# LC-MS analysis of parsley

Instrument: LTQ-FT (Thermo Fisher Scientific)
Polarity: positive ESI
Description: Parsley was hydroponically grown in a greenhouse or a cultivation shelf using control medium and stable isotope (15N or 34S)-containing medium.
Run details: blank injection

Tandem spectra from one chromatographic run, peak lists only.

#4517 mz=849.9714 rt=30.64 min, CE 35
#M/Z;rel_int
807.3698;100
831.7513;59

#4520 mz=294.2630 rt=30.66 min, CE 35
#M/Z;rel_int
172.9576;2
249.0668;100
252.9599;3
276.1607;3

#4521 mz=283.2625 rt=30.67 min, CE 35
#M/Z;rel_int
93.0106;6
95.1035;19
96.9548;3
106.9138;6
109.0200;17
121.0223;12
122.9512;8
135.0343;15
137.0072;4
149.0866;15
150.9787;6
163.1515;11
165.0868;7
169.1637;5
177.2226;7
191.2006;3
199.2200;6
213.0762;4
225.0317;4
241.0262;4
265.1672;100
267.1190;8

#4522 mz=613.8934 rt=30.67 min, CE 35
#M/Z;rel_int
281.1097;65
281.9191;43
298.9661;43
553.3325;22
554.7873;19
571.0377;32
572.8122;28
590.2972;37
595.4964;100
597.7378;22

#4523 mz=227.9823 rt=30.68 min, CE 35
#M/Z;rel_int
95.0200;1
109.1112;2
116.1337;1
169.1459;1
181.9432;1
182.9125;2
186.9600;100
192.1818;2
209.0704;10
210.0668;5
211.1348;3
219.0443;2

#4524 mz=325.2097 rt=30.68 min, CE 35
#M/Z;rel_int
212.0537;2
213.1093;4
268.1455;39
269.2515;100
278.8834;1
279.9335;6
282.9862;2
307.1744;2

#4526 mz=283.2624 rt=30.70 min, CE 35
#M/Z;rel_int
80.9806;3
95.0053;14
108.9931;14
121.0077;7
123.0517;7
125.0481;3
135.0257;16
137.0638;4
139.0977;4
149.1360;19
151.1238;7
163.1465;12
165.0072;5
169.1469;5
177.0293;6
191.0626;5
198.9857;7
236.9937;5
241.0735;8
241.9145;4
265.2413;100
266.9005;5

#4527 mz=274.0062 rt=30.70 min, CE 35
#M/Z;rel_int
93.9334;15
123.0391;32
145.0079;13
146.8628;13
149.1189;21
161.1918;18
162.8669;23
164.0909;11
189.2261;34
193.9396;14
203.1639;46
215.1606;19
216.2121;37
217.1527;58
227.9838;25
229.2394;32
230.1591;11
232.0988;21
232.9012;55
255.1956;87
256.1192;100
257.1277;77

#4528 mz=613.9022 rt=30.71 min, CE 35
#M/Z;rel_int
356.4205;41
358.8014;47
550.2437;50
556.5215;72
585.1598;53
596.3104;26
597.4814;58
598.1511;29
605.3187;100

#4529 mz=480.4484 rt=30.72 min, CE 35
#M/Z;rel_int
224.8344;100
251.9174;23
332.0683;19
351.2587;35
420.2876;44
433.8059;51
435.4224;34
436.8477;19
443.4675;66
451.0198;42
456.9803;41
458.7437;33

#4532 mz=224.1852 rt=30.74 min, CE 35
#M/Z;rel_int
140.0910;1
149.1542;1
164.1335;4
172.1756;1
178.1626;4
180.1542;1
182.8565;73
193.1601;1
196.0889;1
206.2237;11
207.1209;100
207.9635;14

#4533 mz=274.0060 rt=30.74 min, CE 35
#M/Z;rel_int
95.0471;31
109.0131;55
133.1406;27
134.9871;42
138.9022;22
145.0165;22
148.1867;27
166.0394;20
172.9973;20
175.0423;59
177.1522;24
197.9218;18
199.1503;69
200.9996;56
203.9597;39
211.2343;56
217.1228;74
227.8305;82
229.0297;51
251.1839;22
256.0999;100
256.7741;52
